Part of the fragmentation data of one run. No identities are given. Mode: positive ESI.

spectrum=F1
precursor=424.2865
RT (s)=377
> 252.2691 1.00
> 270.2802 0.34
> 253.2744 0.16
> 424.2873 0.09
> 271.2829 0.08
> 155.0116 0.08
> 406.2697 0.06
> 237.1116 0.06
> 179.0662 0.04
> 95.0856 0.04
> 145.0994 0.03
> 98.9842 0.03
> 254.2776 0.03
> 149.1276 0.03
> 195.0974 0.03
> 335.1836 0.02
> 181.0826 0.02
> 252.9369 0.02

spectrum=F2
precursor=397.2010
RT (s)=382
> 397.2010 1.00
> 357.1488 0.18
> 173.0382 0.05
> 123.0422 0.05
> 203.1060 0.05
> 223.0989 0.04
> 119.0848 0.04
> 139.0130 0.04

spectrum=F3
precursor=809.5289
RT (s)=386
> 809.5336 1.00
> 692.3164 0.07
> 265.1038 0.07
> 237.1057 0.06
> 397.1982 0.06
> 424.2887 0.06
> 357.1499 0.06

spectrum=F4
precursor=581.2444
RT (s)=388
> 581.2429 1.00
> 508.2106 0.12
> 123.0434 0.07
> 521.2250 0.07
> 209.0771 0.06
> 201.0981 0.06
> 507.2585 0.06
> 175.1042 0.06

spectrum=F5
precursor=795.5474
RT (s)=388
> 795.5502 1.00
> 793.4843 0.06
> 311.1432 0.06
> 205.0878 0.06
> 123.0408 0.06
> 125.0960 0.04
> 357.1521 0.04
> 193.0851 0.04
> 441.2345 0.04

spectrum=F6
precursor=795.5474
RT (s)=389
> 795.5533 1.00
> 357.1438 0.09
> 793.4786 0.08
> 407.1865 0.06
> 197.0851 0.06
> 195.0996 0.06
> 793.5439 0.05
> 323.1496 0.05
> 199.1495 0.05

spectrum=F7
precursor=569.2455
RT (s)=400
> 569.2429 1.00
> 523.2813 0.22
> 567.2593 0.12
> 524.2759 0.09
> 567.3706 0.07
> 567.3214 0.05
> 193.0850 0.05
> 323.1427 0.04
> 163.0716 0.04
> 505.2596 0.04
> 121.0648 0.04
> 295.1501 0.03
> 525.2819 0.03
> 510.2235 0.03
> 237.1185 0.03
> 461.2725 0.03
> 223.0990 0.03
> 123.0779 0.03

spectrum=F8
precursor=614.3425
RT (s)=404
> 614.3410 1.00
> 105.0702 0.14
> 133.0860 0.05
> 371.1676 0.04
> 271.1557 0.04
> 287.1432 0.04
> 197.0807 0.04
> 611.2803 0.04
> 611.3417 0.03
> 121.0638 0.03
> 119.0837 0.02
> 381.2063 0.02
> 106.0752 0.02
> 612.3066 0.02
> 123.0398 0.02
> 243.1252 0.02
> 372.1726 0.02
> 147.0800 0.02

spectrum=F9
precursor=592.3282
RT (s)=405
> 592.3270 1.00
> 105.0697 0.16
> 589.3233 0.04
> 147.0801 0.03
> 589.8174 0.03
> 121.0660 0.03
> 133.0844 0.02
> 177.1178 0.02
> 131.0834 0.02
> 371.1643 0.02
> 589.4038 0.02
> 287.1552 0.02
> 89.0628 0.02
> 243.1207 0.02
> 375.2046 0.02
> 369.1908 0.02
> 123.0437 0.02
> 311.1487 0.02

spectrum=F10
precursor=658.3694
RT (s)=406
> 658.3676 1.00
> 105.0698 0.10
> 177.1096 0.04
> 371.1607 0.03
> 133.0876 0.03
> 656.3673 0.02
> 655.3946 0.02
> 369.1854 0.02
> 295.1516 0.01
> 89.0614 0.01
> 225.1242 0.01
> 516.5690 0.01
> 561.2585 0.01
> 123.0420 0.01
> 271.1555 0.01
> 124.0806 0.01
> 614.3420 0.01
> 592.3246 0.01

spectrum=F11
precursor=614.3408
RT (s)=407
> 614.3404 1.00
> 105.0703 0.13
> 611.3260 0.03
> 371.1678 0.02
> 121.0646 0.02
> 133.0830 0.02
> 225.1287 0.02
> 612.3336 0.02
> 243.1220 0.01
> 611.4224 0.01
> 611.8322 0.01
> 106.0735 0.01
> 123.0408 0.01
> 155.1033 0.01
> 419.2299 0.01
> 331.1716 0.01
> 287.1515 0.01
> 611.3906 0.01

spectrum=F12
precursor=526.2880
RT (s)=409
> 526.2863 1.00
> 105.0699 0.35
> 523.2767 0.09
> 523.7778 0.05
> 106.0734 0.04
> 375.2037 0.04
> 121.0641 0.03
> 199.0967 0.03
> 287.1455 0.02
> 271.1548 0.02
> 523.3364 0.02
> 225.1292 0.02
> 331.1760 0.02
> 524.2841 0.02
> 123.0420 0.02
> 273.1320 0.02
> 133.1027 0.02
> 251.0820 0.02

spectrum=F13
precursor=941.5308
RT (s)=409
> 941.5314 1.00
> 859.5520 0.01
> 939.5961 0.01
> 105.0697 0.01
> 133.0835 0.01

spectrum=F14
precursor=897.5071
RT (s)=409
> 897.5048 1.00
> 815.5208 0.02
> 371.1699 0.01
> 133.0871 0.01
> 816.5345 0.01
> 105.0694 0.01
> 894.5370 0.01
> 123.0414 0.01
> 895.5773 0.01

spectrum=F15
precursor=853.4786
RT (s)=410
> 853.4796 1.00
> 771.4984 0.02
> 772.4946 0.01
> 815.5040 0.01

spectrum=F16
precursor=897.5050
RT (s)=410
> 897.5041 1.00
> 815.5124 0.03
> 816.5175 0.01
> 895.4811 0.01
> 133.0881 0.01

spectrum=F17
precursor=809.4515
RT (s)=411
> 809.4516 1.00
> 771.4676 0.01
> 771.9703 0.01
> 727.4797 0.01
> 728.4769 0.01
> 778.4092 0.01
> 806.4893 0.01
> 807.5165 0.01
> 807.4412 0.01

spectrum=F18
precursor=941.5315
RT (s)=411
> 941.5328 1.00
> 859.5546 0.04
> 105.0705 0.02
> 860.5573 0.02
> 873.4347 0.01
> 937.5736 0.01
> 553.2807 0.01
> 106.0716 0.01
> 225.1344 0.01

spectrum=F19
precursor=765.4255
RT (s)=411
> 765.4248 1.00
> 727.4421 0.03
> 727.9481 0.02
> 728.4488 0.02
> 133.0860 0.01
> 734.3906 0.01
> 763.4988 0.01
> 197.0793 0.01
> 144.0768 0.01
> 683.4374 0.01
> 734.8788 0.01
> 225.1302 0.01
> 684.4523 0.01
> 137.0549 0.01
> 179.1066 0.01
> 89.0574 0.01
> 309.1346 0.01

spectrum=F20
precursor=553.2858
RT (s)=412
> 553.2857 1.00
> 523.2746 0.20
> 551.2691 0.17
> 551.3266 0.10
> 524.2787 0.07
> 551.6620 0.06
> 525.2856 0.05
> 495.2811 0.04
> 522.2700 0.03
> 526.2935 0.03
> 449.2362 0.02
> 465.2335 0.02
> 535.2767 0.02
> 507.3053 0.02
> 435.2205 0.02
> 453.2732 0.02
> 423.2599 0.02
> 507.2388 0.01

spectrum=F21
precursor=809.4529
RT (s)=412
> 809.4526 1.00
> 771.4717 0.06
> 771.9684 0.05
> 772.4700 0.03
> 291.2390 0.03
> 727.4637 0.02
> 371.1578 0.02
> 89.0579 0.02
> 778.9158 0.02
> 177.1121 0.02
> 337.1642 0.01
> 807.5200 0.01
> 133.0818 0.01
> 199.0962 0.01
> 123.0424 0.01
> 463.2472 0.01
> 223.0963 0.01
> 728.4740 0.01

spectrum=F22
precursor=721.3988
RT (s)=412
> 721.3983 1.00
> 683.4148 0.12
> 719.4619 0.12
> 683.9172 0.09
> 371.1658 0.05
> 684.4136 0.03
> 690.3593 0.03
> 133.0858 0.03
> 690.8502 0.02
> 719.3437 0.02
> 407.2108 0.02
> 684.9189 0.02
> 291.2322 0.02
> 89.0604 0.02
> 247.2161 0.02
> 423.2096 0.02
> 144.0785 0.02
> 166.0919 0.02

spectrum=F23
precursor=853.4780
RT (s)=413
> 853.4769 1.00
> 815.4914 0.05
> 771.4788 0.03
> 371.1657 0.03
> 89.0606 0.02
> 815.9884 0.02
> 237.1099 0.02
> 772.4965 0.02
> 816.5037 0.02
> 750.4582 0.02
> 267.1340 0.02
> 593.2622 0.02

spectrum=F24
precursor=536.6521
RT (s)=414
> 536.6509 1.00
> 534.9800 0.24
> 89.0597 0.23
> 123.0405 0.17
> 105.0697 0.17
> 534.2679 0.14
> 534.6446 0.14
> 311.1815 0.13
> 133.0878 0.11
> 401.1738 0.10
> 451.2335 0.10
> 147.0809 0.09
> 477.3027 0.09
> 508.2185 0.08
> 251.1281 0.08

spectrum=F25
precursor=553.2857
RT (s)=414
> 553.2855 1.00
> 551.3294 0.40
> 551.2686 0.27
> 551.6623 0.20
> 523.2732 0.13
> 524.2753 0.07
> 522.2460 0.05
> 465.2316 0.05
> 525.2899 0.04
> 451.2348 0.04
> 535.2703 0.03
> 407.2328 0.03
> 251.1281 0.03
> 507.2415 0.03
> 495.2738 0.03
> 121.0662 0.03
> 131.0836 0.03
> 550.3257 0.02

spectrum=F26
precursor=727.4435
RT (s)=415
> 727.4426 1.00
> 683.4100 0.03
> 683.9177 0.03
> 166.0932 0.03
> 133.0850 0.03
> 724.4354 0.03
> 165.0920 0.02
> 177.1137 0.02
> 247.2042 0.02
> 495.2651 0.02
> 89.0609 0.02
> 407.2133 0.02
> 147.0806 0.02
> 725.4054 0.02
> 188.1035 0.02
> 146.0940 0.02
> 371.1661 0.02
> 385.1819 0.02

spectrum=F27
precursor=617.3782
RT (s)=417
> 617.3750 1.00
> 540.0147 0.20
> 558.0219 0.07
> 477.9977 0.07
> 393.9728 0.05
> 319.2275 0.05
> 475.9986 0.05
> 133.0869 0.04
> 413.9837 0.03
> 455.9891 0.03
> 614.3616 0.03
> 351.9617 0.03
> 415.9761 0.02
> 289.9454 0.02
> 614.8685 0.02
> 615.3790 0.02
> 121.0643 0.02
> 290.9279 0.02

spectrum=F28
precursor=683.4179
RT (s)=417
> 683.4152 1.00
> 133.0902 0.03
> 681.3773 0.03
> 681.4218 0.03
> 680.3952 0.03
> 177.1117 0.02
> 371.1720 0.02
> 680.4907 0.02
> 291.2340 0.02
> 381.1966 0.02
> 195.0621 0.02
> 553.2974 0.02
> 680.9178 0.02
> 247.2054 0.02
> 89.0608 0.02
> 123.0807 0.02
> 355.1453 0.02
> 113.0612 0.02

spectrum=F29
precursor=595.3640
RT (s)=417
> 595.3621 1.00
> 121.0639 0.04
> 133.0862 0.04
> 593.3327 0.04
> 592.3661 0.03
> 553.3169 0.03
> 102.0674 0.03
> 161.0992 0.03
> 93.0704 0.02
> 89.0583 0.02
> 293.1898 0.02
> 592.3329 0.02
> 305.1341 0.02
> 371.1689 0.02
> 592.8578 0.02
> 207.1017 0.02
> 123.0408 0.02
> 137.0956 0.02

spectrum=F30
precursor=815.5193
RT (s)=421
> 815.5193 1.00
> 179.1105 0.02
> 135.1197 0.01
> 177.0907 0.01
> 221.1412 0.01

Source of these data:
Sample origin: Ceratotherium simum simum
Instrument: maXis
Preparation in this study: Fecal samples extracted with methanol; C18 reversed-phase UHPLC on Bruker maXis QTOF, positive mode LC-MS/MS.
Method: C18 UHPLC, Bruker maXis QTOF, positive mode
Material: feces
Extract: methanol
Title: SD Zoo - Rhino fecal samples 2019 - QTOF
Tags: rhino, transition, fecal metabolome
MassIVE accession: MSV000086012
